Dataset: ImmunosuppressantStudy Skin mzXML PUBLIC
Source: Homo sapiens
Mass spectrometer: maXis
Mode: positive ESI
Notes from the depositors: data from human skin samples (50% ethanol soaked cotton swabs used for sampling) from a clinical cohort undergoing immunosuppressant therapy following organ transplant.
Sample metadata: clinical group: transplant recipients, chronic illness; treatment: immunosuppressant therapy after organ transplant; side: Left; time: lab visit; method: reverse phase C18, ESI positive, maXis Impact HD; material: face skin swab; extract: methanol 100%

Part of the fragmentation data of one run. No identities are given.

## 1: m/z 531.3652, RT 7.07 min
            m/z    Relative [%]
        107.090               9
        109.106               8
        112.082               9
        121.101               8
        131.083               8
        141.069               9
        143.089               7
        150.142               8
        163.111               8
        178.167               8
        185.136              11
        193.117               9
        220.208               9
        223.150               8
        233.080               7
        233.116              45
        235.134              11
        239.237              14
        277.212             100
        278.215              15
        283.270               8
        285.176               9
        308.255               8
        310.282               8
        319.221              10
        321.170              13
        321.242              26
        331.161               8
        339.196              12
        379.311              11
        387.251              13
        396.273              10
        469.341               8
        529.271               8
        529.346              13
        531.365              34

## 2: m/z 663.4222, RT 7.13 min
            m/z    Relative [%]
         89.061               3
        101.057               3
        107.083               3
        137.133               4
        147.103               4
        175.150               4
        184.075              10
        193.123               3
        203.140               4
        209.075               3
        211.099              10
        227.127               4
        239.196               3
        255.178               6
        333.146             100
        334.148              29
        335.154               5
        339.250               3
        347.261               4
        351.276               4
        353.267              47
        354.266              14
        356.146               3
        387.265               3
        409.159               3
        437.349               3
        438.347               3
        439.354               4
        477.335               5
        478.339               3
        550.373               4
        563.352               3
        643.435               4
        661.323               4
        661.365               4
        661.442              12

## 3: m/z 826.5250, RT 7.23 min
            m/z    Relative [%]
         95.088               7
        109.105              10
        125.099               7
        147.119              10
        171.096               7
        179.109               8
        184.074              19
        189.082               7
        212.101               7
        232.077              16
        234.060               7
        246.137               7
        250.084              20
        271.181               7
        311.185               7
        313.159               7
        321.052               7
        357.299               7
        369.175               7
        384.193              19
        385.198              10
        393.349              17
        462.305               8
        463.306              15
        465.249               7
        465.318              35
        466.322               7
        466.531               9
        467.334             100
        468.340              19
        501.301               7
        609.399               9
        797.117               7
        823.555               9
        824.497               8
        824.549               8

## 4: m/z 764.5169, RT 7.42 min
            m/z    Relative [%]
         81.066               3
        109.104               3
        111.045               3
        133.088               5
        137.132               4
        145.092               3
        156.083               3
        159.119               3
        165.127               3
        177.110               3
        184.076               4
        227.129               4
        229.153               3
        239.145               3
        243.159               3
        251.041               3
        283.265               5
        284.267               9
        285.272               6
        311.294              11
        312.298               5
        333.198               4
        361.264               3
        375.211               4
        397.719               4
        433.215               3
        435.258               3
        473.253               3
        515.318               4
        531.404               3
        574.333               3
        619.446               3
        746.373               3
        761.487               7
        762.529               4
        764.518             100

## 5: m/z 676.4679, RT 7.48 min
            m/z    Relative [%]
         93.067               6
        103.075               6
        121.102               7
        147.114               5
        167.111               6
        179.075               6
        184.072              15
        187.161               5
        189.164               5
        197.116               7
        203.184               5
        207.119               5
        208.152               6
        211.094               6
        215.179               5
        227.140               8
        239.089               7
        247.147               5
        249.120               5
        291.198               6
        293.221               5
        295.245               9
        305.182               5
        309.285               7
        311.291              19
        423.244               5
        433.320               7
        435.328               5
        437.329               7
        443.309               5
        496.209               5
        517.337               8
        662.444               6
        673.441               6
        674.455               5
        676.467             100

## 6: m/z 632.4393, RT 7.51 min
            m/z    Relative [%]
         95.084              10
         99.046              11
        105.070               7
        109.100               9
        122.105               8
        125.098               9
        127.077               8
        134.109               9
        137.095               9
        145.098               8
        147.119               9
        172.111               8
        173.071               8
        173.100               9
        180.105               8
        196.090               7
        205.169               8
        215.105               7
        235.137              10
        243.143              16
        261.175               8
        269.189              11
        315.160               7
        317.175              13
        319.246               9
        321.244               7
        333.167              12
        342.325               7
        391.209               8
        426.342               8
        427.360               8
        441.336              11
        531.350              10
        629.408              15
        630.402               8
        632.442             100

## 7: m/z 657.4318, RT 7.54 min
            m/z    Relative [%]
         89.058               7
         95.087               6
        113.057               5
        125.094               5
        133.086              11
        135.118               6
        147.083               5
        155.151               7
        177.113               7
        187.151               5
        188.102               5
        199.146               6
        221.134               5
        227.132               6
        227.180               7
        263.148               8
        283.179               5
        307.240               5
        311.295             100
        312.298              30
        313.277               6
        313.302               8
        317.178              13
        331.155               5
        333.188               5
        377.214               6
        421.244               6
        429.252               5
        463.256               5
        467.321               7
        513.340               5
        569.324               5
        654.482               5
        655.376               6
        655.451               9
        657.437               8

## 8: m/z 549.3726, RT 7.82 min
            m/z    Relative [%]
         99.042               3
        133.101               3
        134.884               3
        143.084               3
        155.109               4
        161.099               2
        165.088               3
        175.152               4
        179.109               4
        184.071               3
        205.129               3
        205.186               4
        211.093               6
        229.134               4
        235.093              11
        236.098               2
        279.117               3
        281.132               3
        311.300               5
        312.297               5
        433.286               4
        449.307               2
        493.351               4
        511.381               3
        529.362               4
        541.815               3
        546.856               4
        547.311               3
        547.362              14
        547.597               4
        549.372             100

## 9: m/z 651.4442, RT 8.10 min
            m/z    Relative [%]
        109.099               3
        133.098               2
        138.105               2
        171.138              77
        172.141              14
        179.069               2
        184.078               3
        189.115               3
        197.080               5
        199.170              30
        200.169               3
        201.161               3
        211.097               5
        227.129               2
        227.200             100
        228.205              16
        229.197               2
        267.160               2
        309.279               6
        310.279               2
        311.294               3
        361.227               2
        373.225               2
        395.198               5
        397.211               3
        455.371               3
        461.313               2
        477.352               2
        478.349               2
        492.345               3
        522.549               2
        591.387               2
        591.425               2
        648.437               2
        649.433              20
        651.447              29

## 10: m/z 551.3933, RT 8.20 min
            m/z    Relative [%]
        117.053               5
        120.095               5
        123.078               4
        124.034               4
        135.120               4
        147.117               4
        163.114               4
        172.103               4
        173.155               4
        178.117               5
        180.078               5
        193.090               4
        195.125               4
        199.168               5
        211.097              11
        221.190               4
        223.089               5
        228.203               7
        249.221               5
        255.237               4
        265.141               4
        293.114               4
        298.341               4
        299.352               5
        321.213               4
        341.307               4
        363.288               4
        391.351               4
        448.292               5
        531.382               3
        535.349               4
        548.361               3
        549.362               9
        549.406               7
        551.390             100

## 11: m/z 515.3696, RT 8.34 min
            m/z    Relative [%]
         81.079               4
         89.014               4
        107.085               5
        111.050               5
        111.081               5
        119.085               3
        121.103               5
        137.136               4
        145.098               4
        146.133               6
        150.066               6
        151.076              14
        151.110               4
        153.094               5
        161.123               5
        163.096               5
        163.115               8
        167.103               8
        181.098               4
        193.084               4
        222.154               4
        223.063               4
        233.115              34
        234.115              14
        235.131              12
        237.123               5
        252.134               4
        259.132               3
        261.147             100
        262.147              12
        263.156               4
        291.099               4
        376.168               5
        513.407               5
        515.364              20

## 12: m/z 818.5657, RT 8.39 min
            m/z    Relative [%]
        101.070               2
        107.086               2
        133.089               4
        163.119               2
        165.053               3
        184.082               2
        199.169               6
        200.174               5
        201.176               4
        202.100               2
        206.091               2
        227.200               6
        228.203               5
        229.211               4
        255.236               3
        256.241               3
        276.234               2
        277.150               2
        283.262               3
        305.238               3
        309.280               3
        311.291               3
        319.217               2
        363.172               2
        463.351               3
        483.373               2
        491.351               3
        533.382               2
        630.459               3
        645.450               2
        803.519               3
        815.526               6
        815.561              10
        816.538               4
        816.593               7
        818.566             100

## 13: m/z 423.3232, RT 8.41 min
            m/z    Relative [%]
        107.082               7
        109.100               6
        133.103               7
        145.102               6
        149.128               6
        164.079               7
        205.123               7
        223.083               6
        224.156               6
        237.104               7
        247.159               6
        266.239               6
        281.149               6
        300.124               6
        421.242               6
        423.324             100

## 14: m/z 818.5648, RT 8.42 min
            m/z    Relative [%]
         86.098               6
        109.101               7
        135.120               6
        137.126               5
        139.080               5
        175.097               5
        187.148               5
        188.075               5
        201.161               5
        223.080               5
        227.127              13
        255.229               8
        277.215               9
        283.265              22
        305.179               9
        307.259               6
        311.293               5
        312.290               6
        351.217               5
        389.195               6
        417.194               5
        433.339               5
        468.379               5
        483.368               5
        485.343               5
        507.392               7
        549.330               5
        617.439               5
        647.471               7
        673.433               5
        791.521               5
        815.543              23
        816.391               6
        816.552              11
        816.563              11
        818.568             100

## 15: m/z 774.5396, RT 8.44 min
            m/z    Relative [%]
        109.100               3
        125.098               4
        161.116               3
        163.111               6
        165.114               3
        171.102               3
        184.072               6
        199.168               3
        211.209               3
        215.148               3
        227.129               4
        227.201               3
        228.129               3
        228.203               5
        229.208               4
        255.229               3
        256.237               5
        265.249               3
        283.263               4
        309.272               4
        311.300               3
        355.071               3
        381.206               3
        417.224               3
        421.242               3
        472.292               4
        519.273               3
        533.319               3
        533.379               3
        589.401               3
        617.433               3
        629.422               3
        679.468               3
        771.488               5
        772.540               4
        774.541             100

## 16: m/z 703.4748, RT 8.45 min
            m/z    Relative [%]
        125.097               5
        153.089               5
        181.125               4
        189.116               5
        206.126               4
        226.155               4
        227.129              15
        245.147               5
        249.110              34
        250.109              10
        289.141               5
        311.292               9
        333.168               5
        335.195               5
        383.220               5
        384.200               6
        397.219               5
        401.211               5
        404.243               5
        417.182               6
        421.214               6
        423.203               6
        447.235              18
        448.236               6
        449.242               5
        477.358               5
        497.385               6
        533.385               8
        534.366               5
        543.364               9
        544.361               8
        700.475               7
        700.522               4
        700.574               6
        701.484              20
        703.475             100

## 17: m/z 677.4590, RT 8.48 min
            m/z    Relative [%]
        109.101               7
        125.096               4
        189.089               3
        189.110               4
        195.103               9
        199.169               3
        211.095               8
        227.128               6
        227.203               3
        293.176               3
        307.151               3
        307.189               3
        347.221               3
        355.207               3
        361.234               5
        362.234               3
        365.158               3
        377.256               3
        395.203               4
        417.225               3
        419.209               2
        419.241               6
        421.221              13
        422.224               5
        469.380               3
        489.351              10
        490.356               6
        503.332               2
        503.372               4
        505.350               7
        506.359               4
        517.382               3
        551.325               4
        674.466               7
        675.455              11
        677.458             100

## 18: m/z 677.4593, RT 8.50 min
            m/z    Relative [%]
        121.103               3
        173.115               3
        183.101               4
        185.132               3
        193.095               5
        199.170              93
        200.172               7
        211.090               3
        225.114               4
        227.127               6
        227.201             100
        228.205               5
        255.233               3
        283.263               3
        307.184               3
        318.178               3
        361.238               3
        362.245               3
        395.203               4
        409.876               3
        418.228               3
        419.239               4
        421.223               8
        469.348               3
        483.365               3
        489.354               5
        490.354               5
        505.353               3
        506.349               5
        517.375               3
        519.358               4
        523.361               4
        607.394               3
        674.465               9
        675.483              16
        677.461              50

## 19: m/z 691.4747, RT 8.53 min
            m/z    Relative [%]
         95.086               6
        157.118               6
        165.093               4
        189.112               5
        209.118              10
        211.096               6
        215.099               4
        223.095               5
        227.128               8
        227.201               6
        239.234               4
        283.261               5
        309.277              11
        310.281               7
        311.287              11
        361.237               7
        397.227               5
        419.242               4
        431.274               5
        433.215              11
        434.222               4
        435.237              10
        436.239               6
        477.360               6
        483.363               5
        484.372               6
        488.331               4
        503.373              12
        505.353              14
        506.345               5
        549.376               5
        687.484               6
        688.424               5
        688.489              15
        689.467              44
        691.473             100

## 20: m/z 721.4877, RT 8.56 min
            m/z    Relative [%]
        125.098               7
        133.085               5
        153.089               5
        161.094               4
        175.132               5
        193.087               6
        195.146               4
        207.133               5
        211.098               4
        227.129              11
        229.137               5
        253.147               5
        255.229               6
        268.127               4
        283.265               8
        289.182               4
        309.279              25
        310.281               4
        327.195               5
        334.170               7
        361.233               6
        375.219               6
        377.234               5
        411.365               5
        420.332               4
        437.219              11
        505.346               4
        533.384              16
        534.381               7
        535.407               5
        609.933               4
        696.727               4
        717.489               5
        718.491              17
        719.501              32
        721.485             100

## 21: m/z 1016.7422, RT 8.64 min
            m/z    Relative [%]
        199.170              11
        227.201             100
        228.204              15
        255.232              12
        271.231               4
        359.280               3
        573.411               2
       1013.701               2
       1016.739              14

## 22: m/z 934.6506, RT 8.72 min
            m/z    Relative [%]
        119.086               3
        125.099               4
        133.089               9
        137.123               3
        188.107               3
        203.106               3
        227.203              22
        228.205              13
        229.205               4
        233.115               4
        250.152               4
        255.232               4
        261.149               3
        283.261               3
        295.153               4
        309.277               9
        310.292               3
        311.294              13
        313.281               3
        361.191               3
        477.352               3
        478.274               3
        505.388               3
        517.387               9
        518.386               4
        576.406               3
        577.418               4
        606.452               3
        611.382               3
        877.557               3
        931.623               9
        931.693               8
        932.127               3
        932.632               7
        932.698               5
        934.649             100

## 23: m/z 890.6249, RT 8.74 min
            m/z    Relative [%]
        199.169               2
        227.201              15
        228.204               8
        229.208               5
        230.208               1
        237.144               1
        255.231               1
        256.236               1
        309.279               2
        311.296               7
        312.294               3
        886.670               2
        887.601               2
        888.588               2
        888.643               1
        890.624             100

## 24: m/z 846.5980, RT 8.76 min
            m/z    Relative [%]
        227.201              10
        228.205               7
        229.207               2
        309.279               2
        842.647               3
        843.585               2
        843.649               1
        844.578               2
        845.078               2
        846.599             100

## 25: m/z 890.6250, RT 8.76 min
            m/z    Relative [%]
        117.092               7
        119.089               5
        131.034               5
        133.085               6
        166.086               5
        171.141               6
        183.105               5
        193.200               6
        195.178               4
        222.127               4
        228.204               5
        229.218               4
        247.244               6
        276.152               4
        283.264              13
        284.265               7
        309.279              35
        311.295              79
        312.299              10
        313.298               4
        333.203               4
        355.297               6
        365.255               6
        395.277               5
        501.298               4
        546.386               5
        663.440               4
        783.346               4
        873.967               5
        886.610               6
        887.270               8
        887.595               7
        887.924               6
        888.308               4
        888.604              16
        890.624             100

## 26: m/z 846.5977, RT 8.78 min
            m/z    Relative [%]
        125.095               1
        133.089               1
        149.133               1
        153.130               1
        199.171               2
        200.175               2
        227.201               7
        228.204               7
        229.205               3
        255.231               1
        265.253               1
        277.179               1
        307.148               1
        309.279               6
        310.284               1
        437.236               1
        748.108               1
        842.648               2
        843.568               2
        843.632               2
        844.570               2
        845.084               2
        846.598             100

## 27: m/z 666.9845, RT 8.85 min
            m/z    Relative [%]
         83.058              32
         87.043              41
        117.089              48
        125.098              53
        133.083              44
        149.090              41
        153.094              71
        163.112              59
        167.103              41
        173.121              48
        173.155             100
        184.074              34
        193.206              32
        223.132              44
        227.108              33
        228.132              33
        265.140              34
        268.172              35
        277.144              47
        278.143              57
        283.261              94
        284.258              50
        293.206              33
        295.153              35
        309.281              43
        311.227              36
        369.172              35
        369.255              34
        371.240              44
        377.233              59
        386.205              42
        537.383              35
        602.418              37
        663.463              57
        664.479              63
        665.455              83

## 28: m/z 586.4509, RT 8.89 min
            m/z    Relative [%]
         83.049               6
         95.086              11
        107.055              10
        119.050               6
        121.106              10
        132.089               6
        157.104               7
        175.128              10
        213.116               8
        229.166               6
        233.187               6
        267.158               6
        272.209               7
        284.760               6
        301.142              36
        302.146               7
        303.157               8
        315.155               7
        317.177              31
        319.189              12
        329.206               9
        330.212               7
        383.356               7
        391.296               7
        393.355              14
        397.345              60
        398.351              19
        411.364             100
        412.366              39
        413.359              11
        445.272               6
        503.318               7
        563.376               6
        583.438               6
        583.465              10
        584.437               7

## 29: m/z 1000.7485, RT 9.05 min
            m/z    Relative [%]
        133.086               4
        193.121               2
        199.169              13
        200.175               3
        227.124               2
        227.201              82
        228.204              13
        229.208               2
        253.216               2
        255.232             100
        256.236              24
        271.226               5
        283.263              20
        284.267               3
        299.258               3
        309.280               7
        311.296               6
        343.283               3
        359.273               2
        387.310               2
        997.679               3
        997.733               4
       1000.748              16

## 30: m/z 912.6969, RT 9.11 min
            m/z    Relative [%]
        199.169               6
        227.201              97
        228.205              12
        255.233             100
        256.236              15
        283.264               8
        309.280               2
        912.696              15

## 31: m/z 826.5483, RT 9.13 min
            m/z    Relative [%]
         77.039               4
         95.085               4
         97.101               4
        111.116               4
        133.087               9
        177.113               8
        219.125               4
        227.200              18
        228.202               4
        255.233              18
        256.234               4
        265.257               6
        267.269               5
        283.263               5
        291.270               5
        309.279             100
        310.283              21
        311.296              83
        312.299              27
        313.300               5
        325.272               9
        326.281               5
        349.184               5
        355.315               4
        377.215              11
        393.214               4
        421.240               8
        437.233               5
        441.262               4
        463.248               4
        544.360               5
        571.360               6
        639.348               4
        650.613               4
        824.562               7
        824.614               5

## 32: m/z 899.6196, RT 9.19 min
            m/z    Relative [%]
         87.044              55
        117.090              23
        133.087              11
        135.083              10
        139.113              12
        145.086              12
        155.181              11
        167.106              10
        175.131              13
        191.106               9
        203.128              41
        233.174              21
        261.151              12
        261.175               9
        265.255              13
        281.189               9
        283.267              19
        299.260              15
        309.279             100
        310.280              23
        311.296              27
        339.325              12
        393.214              13
        415.236              10
        417.228              11
        613.416              11
        615.422              11
        747.478               9
        829.601              15
        830.596              11
        897.282              10
        897.627              24
        897.681              26
        897.921              14
        898.082               9
        899.626              58

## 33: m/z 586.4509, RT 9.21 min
            m/z    Relative [%]
         84.054               8
         85.065               8
         94.073               8
        107.088               7
        121.103               7
        124.089               7
        134.115               8
        135.121               9
        139.113               8
        149.058               7
        156.020               8
        157.072               8
        161.121               9
        167.115              16
        189.117               7
        191.109              14
        195.975               8
        209.121              13
        248.181               7
        275.126              12
        277.142              11
        281.242              11
        289.179               8
        293.291               8
        299.163               8
        301.177             100
        302.181              16
        303.164              16
        305.172              44
        329.202              10
        364.275               8
        519.404               9
        527.422               7
        549.464               8
        584.452              12
        586.449              25

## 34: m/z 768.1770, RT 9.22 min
            m/z    Relative [%]
         81.070               5
         89.061               4
         95.086               8
        121.105               4
        133.087               6
        153.126               5
        177.113               7
        227.127               6
        265.251               7
        283.262              29
        284.270               9
        309.279              95
        310.283              24
        311.295             100
        312.298              29
        313.303               4
        325.271              12
        326.277               7
        377.214               5
        393.210               5
        411.361               6
        429.256               4
        481.258               8
        483.273               4
        485.289               4
        486.294               6
        487.303               6
        514.315               6
        515.326               4
        515.357               4
        764.543               5
        765.530               4
        765.609              10
        766.611               6

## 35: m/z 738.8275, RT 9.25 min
            m/z    Relative [%]
        101.070               3
        109.101               3
        117.090               3
        133.085               3
        135.116               4
        149.132               3
        166.090               4
        175.097               3
        209.116               3
        227.201              86
        228.205              21
        229.204               3
        255.232             100
        256.236              20
        265.257               4
        267.157               3
        283.266               3
        309.279              57
        310.282              14
        311.294              82
        312.297              21
        325.273               8
        333.185               3
        353.305               3
        377.217               4
        393.209               3
        401.229              12
        421.242               6
        427.277               4
        445.295               4
        465.274               3
        483.277               5
        485.286              12
        507.280               3
        735.566               3
        736.587               8

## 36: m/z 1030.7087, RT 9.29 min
            m/z    Relative [%]
        117.090               2
        133.087               7
        135.117               3
        165.165               3
        177.111               4
        221.148               2
        265.254               4
        285.271               3
        291.267               4
        299.251               3
        309.280              73
        310.282              19
        311.295             100
        312.298              20
        313.307               4
        325.275              10
        326.276               4
        327.290               4
        333.184               3
        349.183               3
        353.299               4
        393.213               3
        421.238               2
        441.358               2
        443.375               3
        481.258               2
        485.306               3
        541.377               2
       1026.426               4
       1027.432               3
       1027.718               6
       1027.918               2
       1028.231               4
       1028.728               4
       1028.817               2
       1030.713              14

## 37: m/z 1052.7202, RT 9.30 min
            m/z    Relative [%]
         81.065               5
        133.085              12
        177.113              13
        177.169               5
        206.203               5
        267.267               6
        291.270              12
        299.265               8
        309.179               6
        309.207               6
        309.234               6
        309.280              86
        310.285              34
        311.295             100
        312.297              14
        313.302               8
        325.271              13
        344.249               6
        355.322               6
        357.945               5
        377.215               6
        385.222               5
        451.139               9
        458.243               9
        467.290               6
        496.010               5
        884.609               5
        991.579               6
       1048.801               5
       1049.750               7
       1050.229               9
       1050.435               7
       1050.738               6
       1050.791              10
       1050.928               6
       1052.722              11

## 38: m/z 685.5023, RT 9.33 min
            m/z    Relative [%]
        101.072               4
        136.118               4
        167.110               3
        227.128               3
        289.141               5
        291.160               3
        299.066               3
        311.305               3
        317.174               4
        347.215               7
        359.033               3
        375.216               3
        377.233               5
        381.156               3
        385.236               3
        399.214               9
        400.220               5
        401.231             100
        402.233              22
        403.202               3
        403.239               7
        404.250               3
        409.262               4
        429.270               4
        431.238               5
        431.276               5
        543.359               3
        617.470               4
        627.493               5
        628.426               3
        681.782               5
        682.441               3
        682.567              36
        683.486              17
        683.569              12
        685.501              45

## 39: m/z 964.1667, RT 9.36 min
            m/z    Relative [%]
        111.116               3
        117.091               3
        133.087               7
        177.115               4
        265.251               4
        266.257               2
        291.271               3
        309.279              78
        310.283              10
        311.294             100
        312.298              21
        313.301               4
        314.298               2
        325.274              11
        327.289               3
        353.306               2
        354.307               2
        355.316               2
        377.219               2
        393.208               3
        421.244               3
        463.258               3
        960.662               8
        961.077               2
        961.164               9
        961.674               9
        962.174               5
        964.165               7

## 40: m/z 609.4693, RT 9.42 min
            m/z    Relative [%]
         95.088               1
        109.084               1
        109.105               1
        139.111               1
        145.100               1
        153.131               1
        161.098               1
        163.119               1
        187.107               1
        228.208               1
        243.144               1
        256.236               1
        267.150               1
        279.231               1
        283.263               2
        295.222               1
        299.159               5
        301.136               1
        307.260               1
        313.277               1
        327.233               1
        381.265               2
        431.304               1
        457.382               1
        465.338               1
        471.389               1
        501.534               1
        536.231               1
        556.619               1
        588.374               1
        591.497               1
        598.952               1
        606.688               1
        607.408               1
        607.470               2
        609.470             100
